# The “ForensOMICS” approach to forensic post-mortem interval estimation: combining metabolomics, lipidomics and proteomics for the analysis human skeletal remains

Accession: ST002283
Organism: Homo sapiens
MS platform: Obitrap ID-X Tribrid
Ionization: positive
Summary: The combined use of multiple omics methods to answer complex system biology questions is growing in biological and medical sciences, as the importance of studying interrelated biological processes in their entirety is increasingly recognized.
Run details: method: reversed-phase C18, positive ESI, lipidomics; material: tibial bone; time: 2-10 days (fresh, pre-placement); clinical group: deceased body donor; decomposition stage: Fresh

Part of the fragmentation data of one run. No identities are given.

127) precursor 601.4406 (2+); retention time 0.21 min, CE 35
• 133.0858 (I=665)
• 147.3466 (I=204)
• 147.3568 (I=564)
• 147.3662 (I=318)
• 147.3764 (I=283)
• 173.4580 (I=999)
• 173.4670 (I=238)
• 177.1122 (I=196)
• 417.2604 (I=198)
• 535.5037 (I=187)
• 585.4503 (I=172)
• 702.2941 (I=203)
• 837.2302 (I=201)
• 1180.5946 (I=201)

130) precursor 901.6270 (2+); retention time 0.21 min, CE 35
• 145.8421 (I=59)
• 153.1048 (I=65)
• 173.4571 (I=999)
• 173.4665 (I=402)
• 187.6386 (I=79)
• 202.9956 (I=67)
• 229.5889 (I=79)
• 375.9433 (I=91)
• 663.6178 (I=100)
• 1538.6276 (I=105)

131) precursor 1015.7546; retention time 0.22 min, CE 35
• 100.8504 (I=481)
• 100.9717 (I=532)
• 107.0227 (I=483)
• 124.0066 (I=723)
• 137.0237 (I=623)
• 139.9843 (I=687)
• 183.8098 (I=725)
• 238.8393 (I=892)
• 323.9578 (I=847)
• 338.8905 (I=849)
• 705.0663 (I=999)

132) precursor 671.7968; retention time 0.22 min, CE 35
• 87.0440 (I=391)
• 89.0596 (I=999)
• 103.9831 (I=319)
• 133.0860 (I=666)
• 177.1121 (I=542)
• 435.9792 (I=384)
• 645.0001 (I=369)

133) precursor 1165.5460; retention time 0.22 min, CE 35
• 208.1048 (I=627)
• 323.0717 (I=715)
• 356.9530 (I=817)
• 393.9763 (I=738)
• 444.7901 (I=686)
• 820.3428 (I=999)

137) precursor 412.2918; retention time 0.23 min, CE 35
• 69.0882 (I=565)
• 79.9804 (I=500)
• 87.0440 (I=999)
• 128.8374 (I=520)
• 238.0871 (I=627)
• 392.7824 (I=552)

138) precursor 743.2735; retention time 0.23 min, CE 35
• 99.0126 (I=558)
• 133.1489 (I=621)
• 173.0372 (I=741)
• 187.1729 (I=746)
• 219.8092 (I=682)
• 226.7590 (I=859)
• 233.0149 (I=813)
• 274.8144 (I=736)
• 324.3815 (I=983)
• 458.1307 (I=999)
• 500.5577 (I=785)
• 508.0603 (I=890)
• 542.7951 (I=811)
• 614.1485 (I=948)

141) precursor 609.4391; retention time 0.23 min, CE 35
• 89.0597 (I=999)
• 100.0339 (I=555)
• 192.9395 (I=623)
• 290.3529 (I=649)
• 372.8853 (I=592)
• 585.0110 (I=585)

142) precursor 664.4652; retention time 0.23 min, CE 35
• 89.0596 (I=370)
• 133.0859 (I=207)
• 141.0702 (I=148)
• 165.0909 (I=139)
• 277.2172 (I=236)
• 321.1906 (I=125)
• 360.1042 (I=113)
• 440.2093 (I=161)
• 496.2712 (I=194)
• 552.3373 (I=161)
• 608.3959 (I=166)
• 647.4343 (I=225)
• 647.6726 (I=127)
• 664.4662 (I=999)

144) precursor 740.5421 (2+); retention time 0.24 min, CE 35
• 126.3775 (I=53)
• 127.7067 (I=64)
• 133.0856 (I=102)
• 169.2917 (I=66)
• 173.4568 (I=999)
• 173.4664 (I=545)
• 294.5635 (I=87)
• 493.1292 (I=104)
• 550.7653 (I=94)
• 567.1705 (I=83)
• 618.0937 (I=88)
• 1076.5248 (I=117)
• 1344.9729 (I=100)

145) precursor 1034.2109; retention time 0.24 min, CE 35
• 115.8455 (I=564)
• 133.0862 (I=734)
• 197.7908 (I=721)
• 253.8071 (I=822)
• 288.9609 (I=999)
• 301.8351 (I=892)
• 649.6419 (I=817)
• 672.8343 (I=902)
• 769.1072 (I=861)

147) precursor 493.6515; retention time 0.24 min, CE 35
• 89.0598 (I=999)
• 114.0836 (I=403)
• 184.9659 (I=421)
• 375.3916 (I=390)
• 389.4341 (I=410)
• 431.4575 (I=403)

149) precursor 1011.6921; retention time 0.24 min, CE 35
• 114.8528 (I=627)
• 139.8719 (I=750)
• 148.0145 (I=818)
• 158.9277 (I=797)
• 167.1171 (I=849)
• 184.8906 (I=750)
• 207.2207 (I=999)
• 235.2008 (I=913)
• 311.6743 (I=933)
• 396.0100 (I=949)

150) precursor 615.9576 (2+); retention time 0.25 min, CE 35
• 113.3105 (I=48)
• 120.9287 (I=53)
• 124.5693 (I=58)
• 133.0858 (I=171)
• 143.1594 (I=68)
• 173.4622 (I=999)
• 211.9344 (I=67)
• 214.6587 (I=68)
• 231.6682 (I=70)
• 303.8752 (I=75)
• 351.8014 (I=87)
• 367.8204 (I=86)
• 472.1844 (I=100)
• 522.3394 (I=83)

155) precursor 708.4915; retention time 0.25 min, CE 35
• 85.0378 (I=151)
• 89.0602 (I=450)
• 89.9627 (I=170)
• 133.0868 (I=253)
• 245.7865 (I=152)
• 245.9472 (I=175)
• 383.1478 (I=177)
• 439.2072 (I=414)
• 495.2703 (I=681)
• 510.0373 (I=154)
• 551.3344 (I=396)
• 607.3932 (I=345)
• 663.4608 (I=540)
• 708.5004 (I=999)

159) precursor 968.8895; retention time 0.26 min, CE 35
• 113.9398 (I=500)
• 124.8885 (I=537)
• 133.0862 (I=718)
• 218.9117 (I=819)
• 244.0922 (I=803)
• 257.9525 (I=869)
• 273.0644 (I=760)
• 376.4642 (I=788)
• 378.7402 (I=884)
• 403.0589 (I=795)
• 508.0225 (I=788)
• 866.9195 (I=999)

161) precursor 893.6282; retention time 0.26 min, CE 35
• 114.0229 (I=533)
• 114.0500 (I=604)
• 128.9244 (I=615)
• 131.0919 (I=653)
• 133.0861 (I=900)
• 138.1260 (I=686)
• 160.1487 (I=714)
• 396.8286 (I=895)
• 452.1832 (I=864)
• 477.5608 (I=999)
• 522.2222 (I=976)
• 547.1652 (I=862)

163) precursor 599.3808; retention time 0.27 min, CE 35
• 76.9094 (I=285)
• 89.0597 (I=999)
• 133.0859 (I=582)
• 163.8726 (I=282)
• 207.8938 (I=297)

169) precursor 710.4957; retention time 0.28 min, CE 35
• 85.9293 (I=272)
• 89.0604 (I=999)
• 133.0869 (I=761)
• 147.1802 (I=332)
• 149.8792 (I=267)
• 175.1520 (I=261)
• 247.8238 (I=260)
• 356.2910 (I=284)
• 500.0362 (I=342)
• 553.1135 (I=380)
• 689.4560 (I=307)

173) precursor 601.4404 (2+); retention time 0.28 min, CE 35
• 117.0909 (I=96)
• 133.0859 (I=369)
• 134.0897 (I=90)
• 173.4581 (I=999)
• 173.4676 (I=216)
• 177.1120 (I=166)
• 178.1157 (I=94)
• 199.3089 (I=91)
• 302.9271 (I=81)
• 417.2603 (I=94)
• 456.2201 (I=87)
• 585.4457 (I=123)
• 603.4134 (I=131)
• 976.5959 (I=83)

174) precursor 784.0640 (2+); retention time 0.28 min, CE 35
• 132.4382 (I=158)
• 146.1851 (I=212)
• 153.9421 (I=152)
• 173.4566 (I=999)
• 173.4660 (I=635)
• 207.5594 (I=171)
• 229.5555 (I=200)
• 289.6064 (I=220)
• 799.4499 (I=270)
• 884.1265 (I=243)
• 1522.0454 (I=422)

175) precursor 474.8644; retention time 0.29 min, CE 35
• 114.0057 (I=962)
• 152.0605 (I=937)
• 185.0699 (I=884)
• 205.9549 (I=999)
• 411.9962 (I=939)

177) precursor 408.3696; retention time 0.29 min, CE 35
• 82.9834 (I=489)
• 85.1159 (I=466)
• 89.0597 (I=914)
• 125.8689 (I=476)
• 148.9096 (I=459)
• 195.1228 (I=914)
• 196.1261 (I=999)
• 217.7973 (I=473)
• 225.9332 (I=453)
• 358.7671 (I=537)
• 366.3931 (I=558)

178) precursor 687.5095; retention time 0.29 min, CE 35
• 89.0599 (I=775)
• 103.9086 (I=437)
• 133.0860 (I=999)
• 231.9843 (I=410)
• 260.7583 (I=369)
• 334.9292 (I=415)
• 576.8051 (I=497)
• 617.1748 (I=448)

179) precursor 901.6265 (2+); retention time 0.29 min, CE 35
• 154.7304 (I=77)
• 173.4540 (I=233)
• 173.4635 (I=999)
• 231.0839 (I=91)
• 247.4473 (I=86)
• 287.7827 (I=85)
• 309.1356 (I=85)
• 324.9596 (I=85)
• 447.6049 (I=94)
• 727.1007 (I=82)
• 843.4923 (I=92)
• 896.1013 (I=91)
• 1538.9255 (I=86)
• 1666.5651 (I=96)

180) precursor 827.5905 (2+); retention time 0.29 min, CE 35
• 140.6747 (I=85)
• 156.9458 (I=80)
• 173.4569 (I=999)
• 173.4664 (I=429)
• 178.2547 (I=101)
• 205.0935 (I=95)
• 244.7801 (I=101)
• 275.4195 (I=104)
• 315.1951 (I=94)
• 382.5807 (I=102)
• 496.0002 (I=132)
• 748.9131 (I=116)
• 1065.9749 (I=131)
• 1091.7723 (I=121)

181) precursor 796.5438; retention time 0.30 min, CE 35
• 183.8837 (I=204)
• 198.9441 (I=203)
• 199.8334 (I=238)
• 215.0596 (I=240)
• 227.2023 (I=265)
• 235.7824 (I=254)
• 244.9742 (I=303)
• 355.9912 (I=233)
• 450.2475 (I=278)
• 546.3209 (I=229)
• 596.8405 (I=245)
• 777.7912 (I=251)
• 786.7186 (I=247)
• 796.5463 (I=999)

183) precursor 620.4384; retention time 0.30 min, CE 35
• 89.0597 (I=320)
• 89.1193 (I=169)
• 133.0859 (I=430)
• 165.0913 (I=163)
• 233.1901 (I=261)
• 277.2161 (I=198)
• 295.9931 (I=142)
• 543.6179 (I=150)
• 603.4120 (I=275)
• 620.4415 (I=999)

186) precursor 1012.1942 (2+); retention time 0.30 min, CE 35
• 168.7840 (I=114)
• 173.4582 (I=999)
• 173.4673 (I=191)
• 255.2033 (I=114)
• 265.5665 (I=114)
• 294.2784 (I=129)
• 348.2195 (I=128)
• 380.8831 (I=134)
• 559.9659 (I=113)
• 843.5294 (I=137)
• 1375.3011 (I=135)
• 1748.1826 (I=145)
• 1789.5055 (I=134)
• 1827.2664 (I=145)

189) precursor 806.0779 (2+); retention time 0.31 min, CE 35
• 147.4428 (I=77)
• 173.4550 (I=465)
• 173.4645 (I=999)
• 177.1125 (I=140)
• 259.1560 (I=100)
• 259.4604 (I=101)
• 281.3607 (I=103)
• 318.7306 (I=121)
• 614.5404 (I=114)
• 806.0801 (I=115)
• 1122.2427 (I=115)

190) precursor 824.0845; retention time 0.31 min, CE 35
• 94.1036 (I=479)
• 98.0445 (I=719)
• 104.8812 (I=531)
• 122.9995 (I=619)
• 131.8344 (I=726)
• 137.8758 (I=678)
• 149.0065 (I=780)
• 171.9434 (I=843)
• 180.8806 (I=834)
• 232.9056 (I=956)
• 644.2171 (I=986)
• 781.7310 (I=999)

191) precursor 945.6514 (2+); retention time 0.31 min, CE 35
• 167.7778 (I=65)
• 173.4620 (I=999)
• 212.8934 (I=103)
• 293.6257 (I=77)
• 303.7526 (I=75)
• 658.4960 (I=84)
• 963.2134 (I=100)
• 1239.4739 (I=88)

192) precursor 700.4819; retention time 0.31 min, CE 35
• 84.0047 (I=180)
• 89.0603 (I=999)
• 133.0870 (I=680)
• 164.9217 (I=231)
• 176.1227 (I=203)
• 177.1129 (I=365)
• 235.2815 (I=203)
• 267.1682 (I=223)
• 286.0739 (I=205)
• 295.9952 (I=203)
• 313.3098 (I=230)
• 353.1943 (I=234)
• 552.9062 (I=198)
• 565.6344 (I=210)

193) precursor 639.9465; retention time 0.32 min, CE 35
• 89.0596 (I=999)
• 94.8623 (I=809)
• 95.1013 (I=898)
• 261.2493 (I=881)
• 274.0100 (I=864)
• 277.1552 (I=797)
• 471.4032 (I=903)

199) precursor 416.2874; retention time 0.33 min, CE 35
• 103.9952 (I=732)
• 133.0861 (I=999)
• 138.1109 (I=613)
• 148.8560 (I=561)
• 174.8165 (I=650)
• 253.2480 (I=594)
• 267.3249 (I=816)
• 391.9733 (I=595)

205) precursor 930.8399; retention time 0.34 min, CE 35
• 99.9263 (I=523)
• 101.8550 (I=471)
• 153.9492 (I=705)
• 170.8034 (I=754)
• 218.9418 (I=886)
• 294.9013 (I=851)
• 420.7571 (I=944)
• 545.7521 (I=999)
• 821.1777 (I=846)
• 864.8480 (I=861)

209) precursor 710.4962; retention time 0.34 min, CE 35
• 87.0445 (I=591)
• 89.0603 (I=999)
• 92.9492 (I=372)
• 132.1286 (I=447)
• 133.0869 (I=643)
• 153.0179 (I=436)
• 177.0885 (I=362)
• 177.1136 (I=451)
• 205.9765 (I=383)
• 223.9337 (I=371)
• 320.7715 (I=372)
• 466.7235 (I=361)
• 692.3417 (I=390)

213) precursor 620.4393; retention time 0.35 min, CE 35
• 78.0400 (I=145)
• 89.0597 (I=265)
• 133.0858 (I=348)
• 177.1120 (I=246)
• 233.1904 (I=267)
• 277.2168 (I=339)
• 491.2854 (I=179)
• 525.1583 (I=149)
• 603.4108 (I=364)
• 620.4412 (I=999)

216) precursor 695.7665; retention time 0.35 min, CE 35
• 89.0597 (I=999)
• 133.0862 (I=692)
• 160.8048 (I=276)
• 161.9274 (I=279)
• 177.1125 (I=567)
• 188.2195 (I=285)
• 256.8381 (I=287)
• 624.6804 (I=280)

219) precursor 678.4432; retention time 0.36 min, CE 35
• 164.5206 (I=115)
• 173.4620 (I=999)
• 217.6492 (I=109)
• 318.8105 (I=163)
• 653.5975 (I=131)

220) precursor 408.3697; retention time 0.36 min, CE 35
• 65.9244 (I=417)
• 89.0596 (I=423)
• 89.0772 (I=387)
• 133.0857 (I=469)
• 154.9687 (I=384)
• 190.0824 (I=419)
• 195.1225 (I=999)
• 196.1263 (I=489)
• 235.2374 (I=462)
• 257.8391 (I=452)

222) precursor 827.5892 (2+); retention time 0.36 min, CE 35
• 173.4556 (I=909)
• 173.4653 (I=999)
• 178.3958 (I=120)
• 220.0768 (I=175)
• 277.7040 (I=131)
• 292.8529 (I=150)
• 338.6489 (I=156)
• 347.9797 (I=143)
• 412.5807 (I=151)
• 481.4002 (I=175)
• 769.6195 (I=173)
• 824.5220 (I=163)
• 1275.4755 (I=185)
• 1382.5433 (I=162)

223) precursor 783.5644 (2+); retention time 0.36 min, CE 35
• 147.3438 (I=163)
• 147.3531 (I=361)
• 147.3634 (I=365)
• 147.3732 (I=138)
• 159.0869 (I=102)
• 164.9669 (I=108)
• 170.4531 (I=114)
• 173.4610 (I=999)
• 174.5488 (I=104)
• 184.2003 (I=107)
• 228.5945 (I=108)
• 239.1631 (I=112)
• 765.2730 (I=127)
• 1043.1121 (I=140)

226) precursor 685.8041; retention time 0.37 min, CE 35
• 89.0596 (I=999)
• 90.9149 (I=370)
• 124.9961 (I=410)
• 129.0249 (I=410)
• 130.8850 (I=431)
• 133.0858 (I=634)
• 148.8824 (I=441)
• 150.0335 (I=409)
• 177.8367 (I=384)
• 310.7217 (I=435)
• 332.8824 (I=410)
• 347.8132 (I=434)
• 529.3215 (I=466)
• 624.4766 (I=402)

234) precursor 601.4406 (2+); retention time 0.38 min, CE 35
• 133.0859 (I=791)
• 173.4548 (I=415)
• 173.4641 (I=999)
• 177.1122 (I=251)
• 215.3422 (I=187)
• 221.1373 (I=210)
• 230.9669 (I=187)
• 318.8761 (I=200)
• 585.4458 (I=289)
• 594.2944 (I=194)
• 663.0375 (I=195)
• 689.9683 (I=207)
• 946.4914 (I=194)
• 1092.4806 (I=224)

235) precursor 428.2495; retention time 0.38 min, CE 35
• 89.0594 (I=911)
• 154.1281 (I=558)
• 156.1946 (I=602)
• 164.9205 (I=999)
• 214.1866 (I=589)
• 428.2499 (I=706)

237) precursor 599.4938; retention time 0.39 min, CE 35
• 89.0492 (I=331)
• 89.0595 (I=999)
• 128.8561 (I=398)
• 128.8750 (I=355)
• 133.0864 (I=446)
• 136.0152 (I=366)
• 354.3017 (I=395)
• 566.3989 (I=410)
• 599.4946 (I=662)

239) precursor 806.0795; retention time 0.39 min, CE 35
• 87.0440 (I=489)
• 89.0597 (I=885)
• 133.0859 (I=999)
• 144.8125 (I=559)
• 238.7851 (I=629)
• 240.0833 (I=683)
• 341.7907 (I=614)
• 360.9082 (I=625)
• 401.7233 (I=706)
• 408.3004 (I=549)
• 459.4904 (I=639)
• 465.8928 (I=576)
• 710.0225 (I=633)
• 712.2480 (I=641)

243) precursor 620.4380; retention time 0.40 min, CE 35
• 89.0597 (I=257)
• 133.0860 (I=248)
• 143.0809 (I=90)
• 147.0265 (I=74)
• 177.1122 (I=82)
• 233.1904 (I=163)
• 255.9545 (I=90)
• 277.2163 (I=187)
• 402.1268 (I=86)
• 491.2870 (I=123)
• 603.4109 (I=284)
• 620.4426 (I=999)

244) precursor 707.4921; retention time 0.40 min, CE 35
• 89.0602 (I=351)
• 106.0262 (I=212)
• 133.0871 (I=251)
• 277.2181 (I=297)
• 327.0800 (I=245)
• 364.1501 (I=247)
• 383.1444 (I=499)
• 439.2079 (I=711)
• 456.2339 (I=261)
• 495.2712 (I=970)
• 551.3330 (I=523)
• 607.3950 (I=558)
• 663.4594 (I=999)
• 691.4689 (I=259)

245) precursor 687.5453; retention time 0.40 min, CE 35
• 87.0443 (I=268)
• 89.0596 (I=999)
• 133.0403 (I=282)
• 133.0860 (I=808)
• 177.1126 (I=382)
• 310.0616 (I=290)
• 626.2425 (I=287)
• 687.5468 (I=551)

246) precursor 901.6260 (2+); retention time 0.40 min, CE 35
• 155.2061 (I=59)
• 173.0125 (I=71)
• 173.4620 (I=999)
• 185.8770 (I=74)
• 247.4165 (I=75)
• 330.9312 (I=79)
• 514.9537 (I=82)
• 716.6705 (I=83)
• 1096.6940 (I=89)

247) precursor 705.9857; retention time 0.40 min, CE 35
• 89.0601 (I=999)
• 133.0871 (I=697)
• 138.8448 (I=627)
• 153.1203 (I=636)
• 177.1131 (I=628)
• 208.7865 (I=621)
• 219.1703 (I=625)
• 223.2393 (I=614)
• 272.0360 (I=600)
• 332.2795 (I=624)
• 356.7019 (I=646)
• 357.6813 (I=639)
• 467.8200 (I=691)

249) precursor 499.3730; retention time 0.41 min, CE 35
• 89.0598 (I=668)
• 103.9677 (I=405)
• 119.9214 (I=400)
• 164.9206 (I=999)
• 229.1027 (I=497)
• 283.0867 (I=456)

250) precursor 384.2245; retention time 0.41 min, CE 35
• 71.0188 (I=304)
• 87.0617 (I=328)
• 117.0910 (I=999)
• 121.1489 (I=328)
• 141.1298 (I=359)
• 174.9031 (I=369)
• 175.1327 (I=420)
• 181.8070 (I=353)
• 187.8225 (I=310)
• 203.1585 (I=319)
• 235.2005 (I=323)
• 238.8699 (I=318)
• 301.1776 (I=338)
• 349.7574 (I=388)

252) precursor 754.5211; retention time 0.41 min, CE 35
• 89.0597 (I=648)
• 112.0633 (I=427)
• 112.9126 (I=436)
• 125.1619 (I=560)
• 133.0859 (I=927)
• 136.0457 (I=532)
• 146.1689 (I=527)
• 171.9078 (I=630)
• 187.9691 (I=620)
• 257.2629 (I=591)
• 354.4303 (I=776)
• 436.9753 (I=732)
• 726.5126 (I=999)

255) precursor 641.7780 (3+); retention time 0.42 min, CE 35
• 154.5613 (I=76)
• 157.4790 (I=62)
• 173.4620 (I=999)
• 177.1123 (I=100)
• 184.7441 (I=93)
• 187.7009 (I=65)
• 193.0545 (I=71)
• 241.2168 (I=101)
• 303.2555 (I=77)
• 466.1998 (I=92)
• 837.4454 (I=90)
• 867.1442 (I=89)
• 1224.4797 (I=85)

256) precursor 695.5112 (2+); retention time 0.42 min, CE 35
• 134.5818 (I=74)
• 153.1761 (I=73)
• 168.6948 (I=79)
• 173.4628 (I=999)
• 178.5021 (I=80)
• 237.1584 (I=86)
• 250.4869 (I=103)
• 256.9359 (I=111)
• 261.6458 (I=86)
• 610.2023 (I=92)
• 738.7798 (I=109)
• 1078.9541 (I=115)
• 1222.0911 (I=113)
• 1345.9608 (I=163)

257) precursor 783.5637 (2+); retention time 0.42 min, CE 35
• 146.7067 (I=63)
• 173.4592 (I=999)
• 464.3833 (I=75)
• 552.0293 (I=69)
• 557.8611 (I=70)
• 569.6230 (I=64)
• 822.4310 (I=67)
• 837.0016 (I=67)
• 957.9220 (I=66)
• 1014.7224 (I=72)
• 1035.6549 (I=68)
• 1052.3673 (I=71)
• 1350.3405 (I=65)
• 1470.0481 (I=85)

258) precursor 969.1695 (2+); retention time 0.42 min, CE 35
• 171.0173 (I=61)
• 173.4627 (I=999)
• 193.5779 (I=63)
• 210.3276 (I=71)
• 243.7224 (I=59)
• 302.2382 (I=63)
• 322.8772 (I=76)
• 365.2285 (I=70)
• 518.3533 (I=81)
• 585.7037 (I=72)
• 1011.1671 (I=78)
• 1030.0909 (I=75)
• 1420.6488 (I=86)
• 1508.9829 (I=76)
